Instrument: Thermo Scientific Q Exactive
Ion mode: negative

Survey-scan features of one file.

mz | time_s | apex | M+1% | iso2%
108.046 | 1000 | 1.8e5 | - | -
99.047 | 1000 | 1.3e5 | - | -
137.072 | 1000 | 1.2e5 | - | -
165.078 | 1000 | 1.2e5 | - | -
297.243 | 1000 | 1.1e5 | - | -
224.166 | 1000 | 1.1e5 | - | -
105.017 | 1000 | 9.9e4 | - | -
124.040 | 1000 | 9.2e4 | - | -
271.228 | 1000 | 9.2e4 | - | -
213.150 | 1000 | 9.1e4 | - | -
154.940 | 1000 | 8.7e4 | - | -
346.260 | 1000 | 8.7e4 | - | -
137.061 | 1000 | 8.7e4 | - | -
299.202 | 1000 | 8.2e4 | - | -
147.067 | 1000 | 7.9e4 | - | -
144.045 | 1000 | 7.8e4 | - | -
111.057 | 1000 | 7.5e4 | - | -
391.021 | 1000 | 6.7e4 | - | -
138.067 | 1000 | 6.7e4 | - | -
151.051 | 1000 | 6.6e4 | - | -
164.072 | 1000 | 6.5e4 | - | -
165.067 | 1000 | 6.4e4 | - | -
125.036 | 1000 | 6.4e4 | - | -
104.021 | 1000 | 5.6e4 | - | -
215.051 | 1000 | 5.4e4 | - | -
112.051 | 1000 | 5.1e4 | - | -
122.061 | 1000 | 5.0e4 | - | -
235.182 | 1000 | 4.4e4 | - | -
201.150 | 1000 | 4.2e4 | - | -
138.056 | 1000 | 3.4e4 | - | -
91.030 | 1000 | 3.1e4 | - | -
105.046 | 1000 | 3.1e4 | - | -
141.067 | 1000 | 3.1e4 | - | -
161.082 | 1000 | 2.8e4 | - | -
94.951 | 1002 | 6.5e4 | - | -
194.993 | 1004 | 3.1e4 | - | -
191.104 | 1004 | 2.9e4 | - | -
194.819 | 1007 | 3.2e4 | - | -
196.903 | 1011 | 7.7e4 | - | -
154.939 | 1014 | 8.5e4 | - | -
94.951 | 1014 | 6.1e4 | - | -
140.964 | 1015 | 1.1e5 | - | -
96.939 | 1015 | 7.3e4 | - | -
83.001 | 1015 | 3.0e4 | - | -
95.010 | 1017 | 7.0e4 | - | -
141.071 | 1018 | 1.1e5 | - | -
97.000 | 1018 | 7.1e4 | - | -
191.104 | 1018 | 2.8e4 | - | -
155.063 | 1018 | 9.4e4 | - | -
92.034 | 1018 | 8.8e4 | - | -
77.015 | 1018 | 6.1e4 | - | -
144.067 | 1018 | 5.1e4 | - | -
116.973 | 1018 | 3.2e4 | - | -
89.051 | 1019 | 2.8e4 | - | -
105.017 | 1020 | 8.1e4 | - | -
118.051 | 1020 | 6.4e4 | - | -
76.970 | 1022 | 2.1e5 | - | -
130.061 | 1023 | 1.7e5 | - | -
154.940 | 1023 | 9.7e4 | - | -
346.260 | 1023 | 7.4e4 | - | -
150.056 | 1023 | 7.1e4 | - | -
165.078 | 1023 | 7.0e4 | - | -
138.067 | 1023 | 5.5e4 | - | -
164.072 | 1023 | 5.4e4 | - | -
97.041 | 1023 | 4.7e4 | - | -
165.067 | 1023 | 4.0e4 | - | -
132.057 | 1023 | 3.9e4 | - | -
125.055 | 1023 | 3.9e4 | - | -
139.051 | 1023 | 3.8e4 | - | -
235.182 | 1023 | 3.5e4 | - | -
147.067 | 1023 | 3.4e4 | - | -
197.093 | 1023 | 3.4e4 | - | -
111.057 | 1023 | 3.2e4 | - | -
352.213 | 1023 | 3.0e4 | - | -
141.067 | 1023 | 3.0e4 | - | -
166.062 | 1023 | 2.9e4 | - | -
137.072 | 1023 | 2.9e4 | - | -
168.078 | 1023 | 2.9e4 | - | -
112.051 | 1023 | 2.9e4 | - | -
124.052 | 1024 | 1.8e5 | - | -
269.212 | 1024 | 1.1e5 | - | -
140.964 | 1024 | 1.0e5 | - | -
96.939 | 1024 | 6.9e4 | - | -
297.243 | 1024 | 6.9e4 | - | -
94.951 | 1024 | 6.5e4 | - | -
271.228 | 1024 | 6.3e4 | - | -
175.118 | 1024 | 3.1e4 | - | -
173.957 | 1025 | 1.3e5 | - | -
140.964 | 1026 | 9.0e4 | - | -
96.939 | 1026 | 5.7e4 | - | -
141.071 | 1027 | 1.0e5 | - | -
141.070 | 1029 | 6.4e4 | - | -
154.940 | 1030 | 9.7e4 | - | -
120.038 | 1030 | 7.6e4 | - | -
155.064 | 1031 | 8.4e4 | - | -
95.011 | 1031 | 6.2e4 | - | -
97.001 | 1031 | 6.1e4 | - | -
300.870 | 1031 | 2.8e4 | - | -
124.052 | 1032 | 2.8e5 | - | -
130.061 | 1032 | 2.4e5 | - | -
269.212 | 1032 | 1.7e5 | - | -
135.045 | 1032 | 1.4e5 | - | -
99.047 | 1032 | 1.1e5 | - | -
297.244 | 1032 | 1.0e5 | - | -
271.228 | 1032 | 9.8e4 | - | -
224.166 | 1032 | 9.4e4 | - | -
213.150 | 1032 | 8.3e4 | - | -
164.072 | 1032 | 8.2e4 | - | -
124.040 | 1032 | 8.0e4 | - | -
165.078 | 1032 | 7.3e4 | - | -
137.061 | 1032 | 7.0e4 | - | -
158.082 | 1032 | 7.0e4 | - | -
221.155 | 1032 | 6.9e4 | - | -
191.113 | 1032 | 6.5e4 | - | -
137.072 | 1032 | 6.4e4 | - | -
144.067 | 1032 | 6.4e4 | - | -
173.118 | 1032 | 5.5e4 | - | -
132.057 | 1032 | 5.2e4 | - | -
172.098 | 1032 | 4.7e4 | - | -
187.134 | 1032 | 4.0e4 | - | -
257.140 | 1032 | 3.6e4 | - | -
153.067 | 1032 | 3.4e4 | - | -
107.036 | 1032 | 2.9e4 | - | -
215.051 | 1032 | 2.8e4 | - | -
141.071 | 1032 | 1.1e5 | - | -
155.063 | 1032 | 9.0e4 | - | -
97.000 | 1032 | 7.4e4 | - | -
140.963 | 1035 | 1.1e5 | - | -
94.951 | 1035 | 7.2e4 | - | -
96.939 | 1035 | 7.0e4 | - | -
190.935 | 1035 | 2.8e4 | - | -
192.911 | 1037 | 1.7e5 | - | -
127.948 | 1037 | 4.2e4 | - | -
194.993 | 1037 | 3.2e4 | - | -
330.902 | 1037 | 3.1e4 | - | -
194.819 | 1038 | 3.3e4 | - | -
98.025 | 1040 | 2.1e5 | - | -
117.056 | 1040 | 2.1e5 | - | -
124.052 | 1040 | 2.0e5 | - | -
130.061 | 1040 | 1.8e5 | - | -
116.035 | 1040 | 1.3e5 | - | -
92.034 | 1040 | 1.1e5 | - | -
118.051 | 1040 | 9.0e4 | - | -
130.051 | 1040 | 7.7e4 | - | -
151.061 | 1040 | 7.6e4 | - | -
105.017 | 1040 | 7.0e4 | - | -
100.004 | 1040 | 6.8e4 | - | -
90.028 | 1040 | 6.2e4 | - | -
84.009 | 1040 | 5.2e4 | - | -
271.228 | 1040 | 4.3e4 | - | -
196.910 | 1041 | 5.3e4 | - | -
273.883 | 1041 | 5.0e4 | - | -
236.953 | 1042 | 2.7e5 | - | -
95.011 | 1042 | 6.9e4 | - | -
97.000 | 1042 | 6.5e4 | - | -
196.905 | 1042 | 5.3e4 | - | -
272.883 | 1043 | 2.6e5 | - | -
76.970 | 1045 | 2.3e5 | - | -
155.064 | 1048 | 9.9e4 | - | -
141.071 | 1048 | 1.0e5 | - | -
95.010 | 1049 | 7.1e4 | - | -
314.931 | 1049 | 4.1e4 | - | -
234.914 | 1050 | 1.1e5 | - | -
124.052 | 1051 | 1.7e5 | - | -
140.964 | 1051 | 1.0e5 | - | -
154.940 | 1051 | 9.1e4 | - | -
96.939 | 1051 | 7.0e4 | - | -
312.891 | 1051 | 3.0e4 | - | -
95.976 | 1052 | 1.2e5 | - | -
92.034 | 1052 | 5.7e4 | - | -
77.015 | 1052 | 3.6e4 | - | -
98.974 | 1053 | 4.4e4 | - | -
138.971 | 1054 | 8.1e4 | - | -
120.038 | 1054 | 7.7e4 | - | -
141.071 | 1054 | 7.9e4 | - | -
155.064 | 1054 | 6.9e4 | - | -
97.001 | 1054 | 4.9e4 | - | -
97.000 | 1056 | 5.5e4 | - | -
188.905 | 1056 | 3.6e4 | - | -
269.212 | 1057 | 2.4e5 | - | -
94.030 | 1057 | 2.0e5 | - | -
130.061 | 1057 | 2.0e5 | - | -
124.052 | 1057 | 1.9e5 | - | -
137.061 | 1057 | 1.8e5 | - | -
391.021 | 1057 | 1.7e5 | - | -
271.228 | 1057 | 1.5e5 | - | -
118.030 | 1057 | 1.4e5 | - | -
185.118 | 1057 | 1.4e5 | - | -
213.150 | 1057 | 1.2e5 | - | -
125.036 | 1057 | 1.2e5 | - | -
109.030 | 1057 | 1.1e5 | - | -
144.046 | 1057 | 1.1e5 | - | -
297.244 | 1057 | 1.1e5 | - | -
199.134 | 1057 | 1.0e5 | - | -
221.155 | 1057 | 1.0e5 | - | -
136.040 | 1057 | 9.9e4 | - | -
224.166 | 1057 | 9.2e4 | - | -
145.087 | 1057 | 8.5e4 | - | -
173.118 | 1057 | 8.4e4 | - | -
124.041 | 1057 | 8.4e4 | - | -
159.103 | 1057 | 7.8e4 | - | -
99.047 | 1057 | 7.7e4 | - | -
346.260 | 1057 | 7.6e4 | - | -
123.045 | 1057 | 7.5e4 | - | -
164.072 | 1057 | 7.4e4 | - | -
191.113 | 1057 | 7.4e4 | - | -
165.078 | 1057 | 7.3e4 | - | -
165.067 | 1057 | 6.3e4 | - | -
150.067 | 1057 | 5.9e4 | - | -
303.233 | 1057 | 5.5e4 | - | -
158.082 | 1057 | 5.4e4 | - | -
138.067 | 1057 | 5.0e4 | - | -
139.020 | 1057 | 4.8e4 | - | -
128.045 | 1057 | 4.6e4 | - | -
217.108 | 1057 | 4.5e4 | - | -
112.051 | 1057 | 4.5e4 | - | -
473.218 | 1057 | 4.4e4 | - | -
239.129 | 1057 | 4.0e4 | - | -
92.025 | 1057 | 3.8e4 | - | -
326.111 | 1057 | 3.5e4 | - | -
155.083 | 1057 | 3.4e4 | - | -
241.108 | 1057 | 3.2e4 | - | -
177.098 | 1057 | 2.8e4 | - | -
94.951 | 1058 | 8.2e4 | - | -
173.957 | 1059 | 1.6e5 | - | -
237.958 | 1059 | 3.8e4 | - | -
247.990 | 1060 | 3.9e4 | - | -
278.000 | 1061 | 1.4e5 | - | -
232.925 | 1061 | 6.9e4 | - | -
210.932 | 1061 | 5.7e4 | - | -
313.931 | 1062 | 2.4e5 | - | -
237.950 | 1062 | 1.2e5 | - | -
140.964 | 1062 | 8.1e4 | - | -
96.939 | 1062 | 4.5e4 | - | -
154.941 | 1063 | 8.5e4 | - | -
208.935 | 1064 | 1.4e5 | - | -
141.070 | 1065 | 9.0e4 | - | -
165.041 | 1065 | 2.9e4 | - | -
156.944 | 1065 | 4.7e4 | - | -
92.035 | 1067 | 7.9e4 | - | -
90.028 | 1067 | 5.8e4 | - | -
118.051 | 1067 | 5.7e4 | - | -
77.015 | 1067 | 5.4e4 | - | -
157.976 | 1067 | 5.3e4 | - | -
131.091 | 1067 | 3.0e4 | - | -
120.988 | 1068 | 3.4e4 | - | -
174.962 | 1069 | 3.0e4 | - | -
140.986 | 1069 | 3.0e4 | - | -
213.964 | 1070 | 5.7e4 | - | -
136.991 | 1071 | 2.1e5 | - | -
157.006 | 1072 | 1.4e5 | - | -
94.951 | 1073 | 8.8e4 | - | -
96.985 | 1073 | 5.8e4 | - | -
459.327 | 1074 | 2.1e5 | 33 | -
166.984 | 1074 | 1.7e5 | - | -
519.348 | 1074 | 7.4e4 | 47 | -
522.322 | 1074 | 6.7e4 | 35 | -
227.005 | 1074 | 4.9e4 | - | -
300.968 | 1074 | 4.0e4 | - | -
335.902 | 1074 | 3.6e4 | - | -
173.957 | 1074 | 2.0e5 | - | -
155.063 | 1074 | 1.1e5 | - | -
95.010 | 1074 | 9.9e4 | - | -
130.957 | 1074 | 3.4e4 | - | -
174.955 | 1075 | 1.3e5 | - | -
232.979 | 1076 | 3.0e5 | - | -
336.899 | 1076 | 1.3e5 | 24 | 16
200.023 | 1076 | 4.1e4 | - | -
233.979 | 1076 | 3.1e4 | - | -
96.977 | 1077 | 2.4e5 | - | -
156.005 | 1078 | 2.2e5 | - | -
196.994 | 1078 | 1.6e5 | - | -
157.006 | 1078 | 1.3e5 | - | -
155.947 | 1078 | 7.2e4 | - | -
154.940 | 1078 | 1.1e5 | - | -
140.963 | 1078 | 7.2e4 | - | -
380.905 | 1080 | 5.9e4 | - | -
155.064 | 1082 | 1.0e5 | - | -
154.939 | 1083 | 9.3e4 | - | -
94.951 | 1084 | 9.5e4 | - | -
154.940 | 1085 | 1.0e5 | - | -
402.359 | 1086 | 9.3e4 | 23 | -
155.064 | 1086 | 9.2e4 | - | -
94.951 | 1086 | 8.6e4 | - | -
95.011 | 1086 | 8.1e4 | - | -
141.071 | 1086 | 6.1e4 | - | -
430.390 | 1087 | 1.8e5 | 28 | -
155.063 | 1090 | 8.5e4 | - | -
154.940 | 1092 | 8.4e4 | - | -
140.963 | 1092 | 6.3e4 | - | -
83.001 | 1096 | 3.1e4 | - | -
114.936 | 1099 | 4.7e4 | - | -
94.951 | 1101 | 6.0e4 | - | -
95.010 | 1103 | 7.1e4 | - | -
141.071 | 1103 | 6.3e4 | - | -
379.909 | 1103 | 3.1e4 | - | -
86.000 | 1106 | 3.2e5 | - | -
154.939 | 1109 | 6.9e4 | - | -
276.932 | 1111 | 1.4e5 | - | -
302.928 | 1113 | 8.2e4 | 20 | -
248.973 | 1113 | 4.1e4 | - | -
118.918 | 1116 | 3.0e4 | - | -
301.932 | 1118 | 4.1e4 | - | -
94.951 | 1124 | 6.9e4 | - | -
140.963 | 1124 | 5.5e4 | - | -
242.961 | 1125 | 3.2e4 | - | -
95.011 | 1128 | 5.5e4 | - | -
141.071 | 1128 | 5.0e4 | - | -
155.064 | 1130 | 6.3e4 | - | -
205.160 | 1132 | 1.9e5 | - | -
83.049 | 1132 | 4.3e4 | - | -
83.001 | 1137 | 4.1e4 | - | -
154.940 | 1138 | 6.4e4 | - | -
155.063 | 1141 | 5.8e4 | - | -
95.010 | 1141 | 5.2e4 | - | -
155.064 | 1147 | 5.5e4 | - | -
95.010 | 1152 | 4.8e4 | - | -
140.964 | 1155 | 6.3e4 | - | -
154.941 | 1155 | 4.8e4 | - | -
83.001 | 1155 | 4.0e4 | - | -
141.071 | 1159 | 6.3e4 | - | -
83.050 | 1166 | 3.9e4 | - | -
95.011 | 1166 | 3.9e4 | - | -
83.001 | 1170 | 4.5e4 | - | -
140.963 | 1176 | 7.7e4 | - | -
141.071 | 1181 | 8.0e4 | - | -
173.957 | 1181 | 4.4e4 | - | -
140.964 | 1182 | 6.9e4 | - | -
83.001 | 1182 | 3.5e4 | - | -
154.941 | 1182 | 3.4e4 | - | -
141.071 | 1192 | 5.7e4 | - | -
